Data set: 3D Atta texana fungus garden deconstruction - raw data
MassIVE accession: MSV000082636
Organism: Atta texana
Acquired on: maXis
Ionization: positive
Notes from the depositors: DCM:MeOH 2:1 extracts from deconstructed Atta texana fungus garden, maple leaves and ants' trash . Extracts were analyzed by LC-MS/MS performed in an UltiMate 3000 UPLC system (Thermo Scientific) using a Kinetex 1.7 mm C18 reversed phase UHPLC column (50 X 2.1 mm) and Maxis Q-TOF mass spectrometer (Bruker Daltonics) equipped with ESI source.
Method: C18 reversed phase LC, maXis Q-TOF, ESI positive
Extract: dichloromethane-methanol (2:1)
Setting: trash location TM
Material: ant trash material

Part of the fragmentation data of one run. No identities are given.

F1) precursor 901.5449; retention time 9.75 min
355.069 100
239.094 83
299.061 73
359.030 54
593.275 50
429.085 40
225.044 36
901.538 25
627.276 25
885.542 21

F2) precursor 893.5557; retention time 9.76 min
539.240 100
540.244 39
615.256 16
893.558 12
616.265 9
541.248 7
362.161 4

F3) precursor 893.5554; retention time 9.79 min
539.242 100
540.244 44
615.258 20
893.555 17
541.248 7
616.259 7
362.163 5

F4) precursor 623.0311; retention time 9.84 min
623.029 100
540.002 75
477.988 39
405.370 35
558.007 23
455.987 21
393.964 21
351.960 17
476.018 14
395.962 13

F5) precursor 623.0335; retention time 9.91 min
540.007 100
623.032 100
477.992 61
558.015 45
455.990 35
475.988 27
415.973 17
331.958 17
393.972 15
413.975 14

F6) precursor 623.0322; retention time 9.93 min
540.008 100
623.029 91
393.969 38
455.989 27
558.023 23
415.969 21
477.994 21
475.995 20
413.975 16
289.946 12

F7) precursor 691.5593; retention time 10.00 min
673.550 100
674.554 50
691.559 49
675.559 21
689.493 20
577.374 11
465.246 11
445.343 7
688.540 6
181.120 6

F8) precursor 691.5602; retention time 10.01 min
673.550 100
691.558 38
674.557 29
689.512 7
133.102 5
675.541 4
175.162 4

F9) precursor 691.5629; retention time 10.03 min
673.550 100
691.560 40
674.561 33
675.559 18
445.344 8
175.153 6
421.334 6
145.097 5
689.511 5
95.089 5

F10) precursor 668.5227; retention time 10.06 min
605.455 100
606.459 47
623.466 40
163.111 34
624.467 19
339.160 19
539.375 19
579.485 13
313.177 13
607.464 13

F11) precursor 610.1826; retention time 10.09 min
355.071 100
239.094 90
299.063 78
285.010 55
418.993 39
356.066 34
167.058 33
240.099 30
286.011 26
175.147 25

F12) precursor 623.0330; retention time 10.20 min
540.008 100
623.031 96
558.023 38
477.988 29
415.974 22
331.954 20
393.968 19
455.990 18
541.002 18
373.965 15

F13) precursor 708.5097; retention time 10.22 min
495.266 100
551.328 89
607.390 67
663.454 46
608.393 30
552.332 26
496.269 24
439.203 19
664.456 19
423.363 10

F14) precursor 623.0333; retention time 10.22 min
540.008 100
623.035 76
477.989 41
475.991 35
413.970 24
415.978 16
393.969 13
455.977 13
395.974 12
541.003 11

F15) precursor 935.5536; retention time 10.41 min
935.555 100
638.276 69
534.255 57
237.078 56
579.260 54
503.236 40
504.249 30
580.257 30
535.271 27
639.274 22

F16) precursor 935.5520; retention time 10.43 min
935.555 100
534.266 74
638.277 55
579.262 53
503.244 53
237.079 51
580.264 31
476.261 27
639.268 23
504.247 23

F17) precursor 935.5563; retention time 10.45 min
935.553 100
579.261 72
503.242 55
638.274 49
535.262 42
534.258 36
237.079 30
639.274 25
553.261 21
504.253 19

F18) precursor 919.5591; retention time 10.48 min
919.556 100
578.287 52
622.279 46
591.251 36
506.264 36
901.539 33
604.269 32
589.245 27
536.245 26
623.275 24

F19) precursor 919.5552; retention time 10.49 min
919.558 100
578.287 77
622.278 50
563.264 37
901.541 36
902.548 33
506.267 30
579.289 26
604.265 23
623.283 22

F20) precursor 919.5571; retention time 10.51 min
919.555 100
578.286 81
563.261 48
622.277 44
506.266 33
591.258 30
901.545 30
579.290 27
604.266 26
477.265 24

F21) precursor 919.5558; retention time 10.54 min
919.555 100
578.284 49
622.276 33
591.262 31
563.265 29
536.240 26
901.537 23
491.242 22
506.266 21
604.268 20

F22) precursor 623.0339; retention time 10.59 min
623.033 100
540.006 82
477.987 35
558.015 29
393.965 21
415.979 21
541.019 17
95.089 14
268.983 14
619.498 14

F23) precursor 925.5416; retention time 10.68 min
542.228 100
925.537 92
628.261 82
627.260 70
907.531 52
539.241 39
597.248 39
541.223 38
527.204 33
538.233 31

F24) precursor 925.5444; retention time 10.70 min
925.549 100
628.264 82
542.231 80
627.258 57
527.203 40
597.250 38
543.231 33
907.537 30
908.537 22
629.275 19

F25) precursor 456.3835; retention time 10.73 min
456.383 100
190.085 39
191.090 10
454.253 2
153.093 2

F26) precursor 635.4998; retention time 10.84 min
617.493 100
618.497 39
635.504 24
619.493 12
445.345 6
181.051 6
227.152 5
350.102 4

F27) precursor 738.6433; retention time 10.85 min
423.364 100
424.365 47
271.225 17
425.376 9
225.095 7
405.348 7
254.216 7
195.005 6
132.079 6
291.213 6

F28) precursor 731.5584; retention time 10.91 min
731.565 100
475.318 18
729.556 11
431.328 7
476.327 7
293.201 6
319.234 6
142.945 6
716.566 5
399.334 5

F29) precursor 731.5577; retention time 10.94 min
731.556 100
433.305 26
475.312 17
476.328 12
493.336 9
123.112 9
727.423 8
236.213 7
460.139 7
203.034 7

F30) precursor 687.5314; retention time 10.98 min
687.524 100
459.320 96
460.321 19
461.327 6
685.429 5
297.170 5

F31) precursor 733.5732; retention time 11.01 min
293.213 100
715.572 24
733.578 21
716.579 11
731.568 10
295.226 7
176.153 6
335.214 6
257.161 5
294.215 5

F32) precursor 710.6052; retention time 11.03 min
437.343 100
438.345 29
109.099 11
607.396 9
435.333 5
115.970 5
225.065 5
551.315 5
707.598 5
495.273 5

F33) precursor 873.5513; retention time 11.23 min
595.253 100
873.557 60
535.231 51
536.235 42
503.246 37
596.256 26
594.245 18
597.258 7
504.245 7
563.240 7

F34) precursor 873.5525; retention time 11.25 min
595.255 100
535.236 73
873.549 55
596.257 40
536.241 29
594.245 26
503.235 18
504.246 11
597.262 8
297.113 6

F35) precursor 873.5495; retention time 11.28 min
595.253 100
535.227 75
873.561 66
596.254 29
536.233 27
594.248 22
533.251 10
592.258 10
503.252 9
871.562 7

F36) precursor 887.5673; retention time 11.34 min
609.266 100
887.562 75
591.258 63
547.235 62
607.256 51
575.261 43
592.265 40
608.262 39
610.270 31
885.546 27

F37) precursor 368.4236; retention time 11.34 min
368.422 100
233.048 5

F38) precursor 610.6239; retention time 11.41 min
310.312 100
282.281 87
299.306 42
327.339 32
283.280 25
281.298 20
311.310 19
309.329 16
565.573 16
328.337 13

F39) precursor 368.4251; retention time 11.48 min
368.422 100
115.965 11
111.045 7
188.041 7
366.188 6
204.171 5

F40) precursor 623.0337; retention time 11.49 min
623.028 100
540.017 70
558.008 48
621.421 38
405.352 37
478.001 25
217.159 21
161.135 21
152.979 20
196.138 19

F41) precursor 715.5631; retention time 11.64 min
433.307 100
715.564 29
434.302 28
195.003 16
293.209 10
151.041 9
235.154 8
308.187 8
175.113 8
150.100 8

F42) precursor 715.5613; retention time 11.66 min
433.307 100
434.307 35
715.563 34
95.087 14
293.207 9
475.226 8
647.581 8
261.006 7
282.280 7
333.194 6

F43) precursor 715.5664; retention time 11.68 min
433.308 100
715.562 43
434.314 43
195.004 11
435.310 10
293.202 7
157.105 6
698.562 6
123.068 6
697.545 5

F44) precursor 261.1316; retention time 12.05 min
261.133 100
161.097 13
184.099 8
194.152 6
215.888 5
246.907 5
165.080 5
183.100 4

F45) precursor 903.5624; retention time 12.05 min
625.268 100
903.570 56
538.258 37
626.269 35
565.245 29
607.254 24
566.246 22
537.252 21
539.263 15
885.550 14

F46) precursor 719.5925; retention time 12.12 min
701.584 100
719.597 47
702.587 39
195.002 29
703.589 10
523.470 8
717.587 5
137.132 4
445.339 4

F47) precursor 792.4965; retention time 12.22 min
630.447 100
532.467 75
631.450 30
184.075 25
534.518 20
533.473 17
283.022 9
516.512 8
278.284 8
632.455 7

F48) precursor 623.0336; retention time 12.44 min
540.006 100
623.032 100
558.016 37
477.989 37
475.993 23
393.971 20
413.978 16
455.986 16
415.973 12
541.011 11

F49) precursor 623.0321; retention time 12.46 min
623.033 100
540.006 91
477.990 39
558.016 30
393.969 25
475.994 22
455.986 21
415.975 16
413.977 13
331.955 12

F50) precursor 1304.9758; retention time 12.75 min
701.963 100
703.956 47
1304.972 38
702.959 14
622.037 13
683.939 13
1088.173 7
711.966 7
1053.175 7
495.060 7

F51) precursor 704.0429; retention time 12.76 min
644.010 100
622.033 28
645.015 27
602.024 16
266.921 8
223.062 8
182.127 7
501.361 7
272.901 7
496.699 7

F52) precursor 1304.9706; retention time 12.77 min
701.960 100
703.957 32
1304.972 18
702.972 13
623.026 10
622.030 10
726.976 10
724.975 9
683.957 9
1145.360 8

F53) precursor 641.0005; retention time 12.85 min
602.025 100
622.031 70
603.012 28
460.759 26
534.207 26
508.230 26
382.828 25
184.882 24
528.735 23
526.161 23

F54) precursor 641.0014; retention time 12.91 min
602.020 100
622.022 32
468.240 26
169.012 22
517.652 20
582.013 20
312.056 18
514.851 18
306.911 17
296.094 17

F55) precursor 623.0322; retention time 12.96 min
540.005 100
623.031 90
477.989 41
558.016 36
475.993 24
393.971 24
455.988 20
415.973 16
413.976 15
331.954 14

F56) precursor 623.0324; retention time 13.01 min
540.007 100
623.032 87
477.990 40
558.017 38
475.995 24
393.971 23
455.988 21
413.977 16
415.973 15
331.955 15

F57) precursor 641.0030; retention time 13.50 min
602.033 100
314.888 30
336.195 27
229.007 26
391.010 26
302.059 25
330.960 24
183.059 23
273.061 23
622.055 23

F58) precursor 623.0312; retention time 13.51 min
540.005 100
623.030 85
477.988 39
558.016 35
393.971 24
475.994 23
455.988 23
413.979 15
331.954 14
541.010 14

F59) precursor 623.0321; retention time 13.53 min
540.005 100
623.031 88
477.988 40
558.015 33
393.969 25
475.993 22
455.986 21
413.975 15
415.972 13
541.008 12

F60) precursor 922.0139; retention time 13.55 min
922.014 100
644.012 14
302.145 10
453.941 7
731.933 7
267.085 7
198.991 7
300.067 7
790.988 7

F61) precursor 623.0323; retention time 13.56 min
540.006 100
623.034 87
477.989 39
558.018 33
475.994 27
393.970 23
455.987 22
413.976 16
415.972 16
331.953 12

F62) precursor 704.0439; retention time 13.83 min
644.010 100
602.020 21
645.000 12
685.971 9
365.755 9
646.007 7
576.663 7
407.310 6
341.194 6
253.036 6

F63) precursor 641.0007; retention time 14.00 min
602.025 100
622.030 38
206.059 28
198.040 19
550.871 17
267.965 16
289.091 15
